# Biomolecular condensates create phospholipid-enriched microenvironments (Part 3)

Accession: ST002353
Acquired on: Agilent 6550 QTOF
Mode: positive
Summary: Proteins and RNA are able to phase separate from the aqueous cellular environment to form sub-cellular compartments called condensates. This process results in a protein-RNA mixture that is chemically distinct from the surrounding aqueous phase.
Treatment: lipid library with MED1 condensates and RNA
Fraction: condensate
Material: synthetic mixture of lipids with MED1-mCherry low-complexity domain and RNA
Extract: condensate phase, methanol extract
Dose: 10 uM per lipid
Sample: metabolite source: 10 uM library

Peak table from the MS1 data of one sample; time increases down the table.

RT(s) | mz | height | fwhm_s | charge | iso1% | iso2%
1510 | 347.184 | 5.7e3 | 20 | - | - | -
1511 | 64.015 | 9.9e3 | 31 | - | - | -
1511 | 328.112 | 5.5e3 | 10 | - | - | -
1511 | 227.129 | 4.5e3 | 28 | - | - | -
1512 | 81.031 | 7.6e3 | 32 | - | - | -
1512 | 187.096 | 6.8e3 | 29 | - | - | -
1512 | 225.147 | 5.6e3 | 16 | - | - | -
1512 | 391.286 | 5.3e3 | 32 | - | - | -
1512 | 155.071 | 4.6e3 | 12 | - | - | -
1513 | 351.081 | 1.0e4 | 17 | - | - | -
1513 | 199.134 | 4.3e3 | 27 | - | - | -
1513 | 171.103 | 4.0e3 | 8 | - | - | -
1514 | 137.060 | 4.3e3 | 11 | - | - | -
1514 | 267.231 | 3.6e3 | 26 | - | - | -
1515 | 218.140 | 4.1e3 | 11 | - | - | -
1515 | 429.369 | 3.9e3 | 25 | - | - | -
1516 | 104.992 | 1.2e4 | 27 | - | - | -
1516 | 359.044 | 7.6e3 | 18 | - | - | -
1516 | 201.112 | 4.4e3 | 17 | - | - | -
1516 | 209.191 | 3.6e3 | 14 | - | - | -
1516 | 197.118 | 3.1e3 | 25 | - | - | -
1516 | 211.133 | 3.1e3 | 25 | - | - | -
1516 | 199.069 | 3.1e3 | 10 | - | - | -
1516 | 262.187 | 2.9e3 | 8 | - | - | -
1516 | 279.230 | 2.9e3 | 23 | - | - | -
1517 | 651.134 | 4.3e3 | 13 | - | - | -
1517 | 223.169 | 3.4e3 | 23 | - | - | -
1517 | 223.130 | 2.5e3 | 5 | - | - | -
1518 | 629.153 | 8.0e3 | 18 | 1 | 28 | -
1518 | 287.236 | 2.3e3 | 7 | - | - | -
1519 | 257.075 | 8.1e3 | 28 | - | - | -
1519 | 371.200 | 5.9e3 | 34 | - | - | -
1519 | 285.244 | 5.0e3 | 30 | - | - | -
1519 | 462.116 | 5.0e3 | 22 | - | - | -
1519 | 415.245 | 4.7e3 | 33 | - | - | -
1519 | 226.190 | 4.3e3 | 26 | - | - | -
1519 | 359.290 | 2.2e3 | 10 | - | - | -
1520 | 337.062 | 2.5e4 | 26 | - | - | -
1520 | 379.183 | 1.1e4 | 22 | - | - | -
1520 | 263.199 | 2.7e3 | 15 | - | - | -
1520 | 450.341 | 2.3e3 | 19 | - | - | -
1520 | 359.254 | 2.2e3 | 21 | - | - | -
1520 | 433.163 | 2.0e3 | 6 | - | - | -
1521 | 231.158 | 2.5e3 | 6 | - | - | -
1521 | 429.294 | 2.3e3 | 6 | - | - | -
1521 | 103.125 | 2.3e3 | 5 | - | - | -
1521 | 163.148 | 1.8e3 | 11 | - | - | -
1522 | 324.191 | 2.8e3 | 21 | - | - | -
1522 | 230.248 | 2.3e3 | 9 | - | - | -
1522 | 242.179 | 2.3e3 | 9 | - | - | -
1522 | 339.291 | 2.0e3 | 9 | - | - | -
1523 | 180.109 | 4.7e3 | 19 | - | - | -
1523 | 396.999 | 1.9e3 | 10 | - | - | -
1523 | 350.020 | 1.8e3 | 9 | - | - | -
1524 | 667.109 | 6.0e3 | 19 | - | - | -
1524 | 316.176 | 3.1e3 | 19 | - | - | -
1524 | 214.090 | 2.2e3 | 14 | - | - | -
1525 | 410.998 | 3.5e3 | 21 | - | - | -
1525 | 314.270 | 3.5e3 | 23 | - | - | -
1525 | 327.218 | 2.7e3 | 9 | - | - | -
1525 | 689.090 | 2.6e3 | 13 | - | - | -
1525 | 643.168 | 1.9e3 | 11 | - | - | -
1525 | 291.229 | 1.9e3 | 7 | - | - | -
1526 | 375.018 | 6.4e3 | 18 | - | - | -
1526 | 373.269 | 2.3e3 | 12 | - | - | -
1526 | 181.050 | 2.2e3 | 10 | - | - | -
1526 | 727.046 | 2.0e3 | 7 | - | - | -
1527 | 157.089 | 2.8e3 | 6 | - | - | -
1527 | 351.014 | 2.6e3 | 19 | - | - | -
1527 | 405.948 | 2.4e3 | 16 | - | - | -
1527 | 425.373 | 2.3e3 | 10 | - | - | -
1528 | 172.075 | 2.6e3 | 9 | - | - | -
1528 | 237.108 | 2.3e3 | 5 | - | - | -
1528 | 413.336 | 2.2e3 | 13 | - | - | -
1528 | 353.307 | 2.2e3 | 19 | - | - | -
1529 | 157.124 | 4.4e3 | 16 | - | - | -
1529 | 659.142 | 3.0e3 | 16 | - | - | -
1529 | 339.296 | 2.5e3 | 6 | - | - | -
1529 | 141.056 | 2.2e3 | 6 | - | - | -
1529 | 386.134 | 2.2e3 | 14 | - | - | -
1529 | 231.160 | 2.1e3 | 5 | - | - | -
1529 | 188.133 | 1.7e3 | 6 | - | - | -
1529 | 219.140 | 1.7e3 | 11 | - | - | -
1530 | 353.036 | 2.8e4 | 27 | - | - | -
1530 | 412.290 | 6.5e3 | 36 | - | - | -
1530 | 705.064 | 5.0e3 | 15 | - | - | -
1530 | 295.263 | 2.5e3 | 21 | - | - | -
1530 | 312.190 | 2.2e3 | 20 | - | - | -
1530 | 292.192 | 2.1e3 | 7 | - | - | -
1530 | 681.125 | 2.0e3 | 10 | - | - | -
1530 | 186.156 | 1.5e3 | 11 | - | - | -
1531 | 367.052 | 7.3e3 | 25 | - | - | -
1531 | 250.112 | 3.0e3 | 21 | - | - | -
1531 | 412.976 | 3.0e3 | 14 | - | - | -
1531 | 357.312 | 2.5e3 | 15 | - | - | -
1531 | 385.342 | 2.5e3 | 21 | - | - | -
1531 | 42.033 | 2.5e3 | 13 | - | - | -
1531 | 257.152 | 2.4e3 | 21 | - | - | -
1531 | 429.294 | 2.2e3 | 8 | - | - | -
1531 | 230.211 | 2.2e3 | 16 | - | - | -
1532 | 233.115 | 3.4e3 | 15 | - | - | -
1532 | 281.210 | 3.3e3 | 23 | - | - | -
1532 | 123.116 | 2.7e3 | 22 | - | - | -
1532 | 355.034 | 2.7e3 | 18 | - | - | -
1532 | 359.294 | 2.5e3 | 9 | - | - | -
1532 | 253.179 | 2.4e3 | 20 | - | - | -
1532 | 200.171 | 2.4e3 | 21 | - | - | -
1532 | 370.329 | 2.1e3 | 8 | - | - | -
1532 | 387.281 | 2.0e3 | 17 | - | - | -
1532 | 298.210 | 1.9e3 | 6 | - | - | -
1532 | 179.106 | 1.8e3 | 9 | - | - | -
1532 | 116.125 | 1.6e3 | 8 | - | - | -
1533 | 210.152 | 4.1e3 | 7 | - | - | -
1533 | 158.154 | 3.6e3 | 22 | - | - | -
1533 | 102.056 | 3.0e3 | 16 | - | - | -
1533 | 258.207 | 3.0e3 | 8 | - | - | -
1533 | 155.086 | 2.8e3 | 6 | - | - | -
1533 | 109.065 | 2.7e3 | 21 | - | - | -
1533 | 210.114 | 2.5e3 | 20 | - | - | -
1533 | 405.008 | 2.2e3 | 13 | - | - | -
1533 | 348.017 | 1.6e3 | 7 | - | - | -
1534 | 399.250 | 9.8e3 | 51 | - | - | -
1534 | 341.279 | 7.2e3 | 40 | - | - | -
1534 | 336.237 | 4.9e3 | 28 | - | - | -
1534 | 354.039 | 3.8e3 | 19 | - | - | -
1534 | 255.160 | 3.7e3 | 14 | - | - | -
1534 | 256.235 | 3.4e3 | 24 | - | - | -
1534 | 157.090 | 3.4e3 | 6 | - | - | -
1534 | 697.099 | 3.0e3 | 12 | - | - | -
1534 | 297.181 | 2.8e3 | 17 | - | - | -
1534 | 409.270 | 2.5e3 | 21 | - | - | -
1534 | 177.161 | 2.4e3 | 16 | - | - | -
1534 | 245.174 | 2.3e3 | 10 | - | - | -
1534 | 181.050 | 2.3e3 | 5 | - | - | -
1534 | 269.139 | 2.3e3 | 6 | - | - | -
1534 | 145.092 | 2.1e3 | 8 | - | - | -
1534 | 437.013 | 2.1e3 | 15 | - | - | -
1534 | 120.966 | 1.9e3 | 16 | - | - | -
1535 | 117.114 | 3.1e4 | 22 | - | - | -
1535 | 385.131 | 6.5e3 | 38 | - | - | -
1535 | 102.091 | 5.8e3 | 27 | - | - | -
1535 | 259.142 | 4.7e3 | 11 | - | - | -
1535 | 297.206 | 3.4e3 | 25 | - | - | -
1535 | 178.091 | 3.1e3 | 21 | - | - | -
1535 | 101.023 | 3.0e3 | 14 | - | - | -
1535 | 743.021 | 2.8e3 | 15 | - | - | -
1535 | 646.129 | 2.7e3 | 17 | - | - | -
1535 | 312.223 | 2.6e3 | 22 | - | - | -
1535 | 302.020 | 2.4e3 | 7 | - | - | -
1535 | 372.318 | 2.4e3 | 14 | - | - | -
1535 | 225.090 | 2.3e3 | 20 | - | - | -
1535 | 147.073 | 2.3e3 | 9 | - | - | -
1535 | 316.253 | 2.3e3 | 4 | - | - | -
1535 | 256.192 | 2.3e3 | 17 | - | - | -
1535 | 151.147 | 2.0e3 | 9 | - | - | -
1535 | 427.315 | 2.0e3 | 18 | - | - | -
1535 | 780.975 | 1.6e3 | 4 | - | - | -
1535 | 415.280 | 1.6e3 | 7 | - | - | -
1536 | 155.107 | 8.2e3 | 34 | - | - | -
1536 | 327.264 | 8.0e3 | 41 | - | - | -
1536 | 141.091 | 7.7e3 | 34 | - | - | -
1536 | 337.214 | 6.5e3 | 30 | - | - | -
1536 | 247.140 | 6.2e3 | 14 | - | - | -
1536 | 357.203 | 5.2e3 | 31 | - | - | -
1536 | 343.294 | 3.5e3 | 23 | - | - | -
1536 | 201.110 | 3.4e3 | 14 | - | - | -
1536 | 99.081 | 3.2e3 | 10 | - | - | -
1536 | 247.093 | 3.1e3 | 12 | - | - | -
1536 | 249.151 | 3.1e3 | 19 | - | - | -
1536 | 313.212 | 3.0e3 | 12 | - | - | -
1536 | 188.076 | 3.0e3 | 5 | - | - | -
1536 | 348.072 | 2.8e3 | 11 | - | - | -
1536 | 356.309 | 2.6e3 | 13 | - | - | -
1536 | 137.132 | 2.5e3 | 18 | - | - | -
1536 | 685.082 | 2.5e3 | 6 | - | - | -
1536 | 317.207 | 2.4e3 | 6 | - | - | -
1536 | 991.146 | 2.3e3 | 4 | - | - | -
1536 | 339.325 | 2.0e3 | 18 | - | - | -
1536 | 242.178 | 1.9e3 | 6 | - | - | -
1536 | 91.054 | 1.9e3 | 13 | - | - | -
1537 | 411.286 | 2.7e4 | 346 | - | - | -
1537 | 390.992 | 8.4e3 | 20 | - | - | -
1537 | 301.214 | 5.6e3 | 30 | - | - | -
1537 | 367.259 | 5.3e3 | 29 | - | - | -
1537 | 273.182 | 5.0e3 | 30 | - | - | -
1537 | 329.243 | 4.7e3 | 10 | - | - | -
1537 | 355.330 | 4.2e3 | 25 | - | - | -
1537 | 758.994 | 3.9e3 | 13 | - | - | -
1537 | 401.264 | 3.7e3 | 21 | - | - | -
1537 | 342.300 | 3.7e3 | 19 | - | - | -
1537 | 411.359 | 3.6e3 | 23 | - | - | -
1537 | 427.281 | 3.6e3 | 24 | - | - | -
1537 | 230.178 | 3.1e3 | 22 | - | - | -
1537 | 214.188 | 3.0e3 | 23 | - | - | -
1537 | 169.158 | 2.9e3 | 8 | - | - | -
1537 | 202.146 | 2.9e3 | 21 | - | - | -
1537 | 137.098 | 2.8e3 | 21 | - | - | -
1537 | 328.319 | 2.4e3 | 19 | - | - | -
1537 | 301.177 | 2.3e3 | 20 | - | - | -
1537 | 373.307 | 2.2e3 | 19 | - | - | -
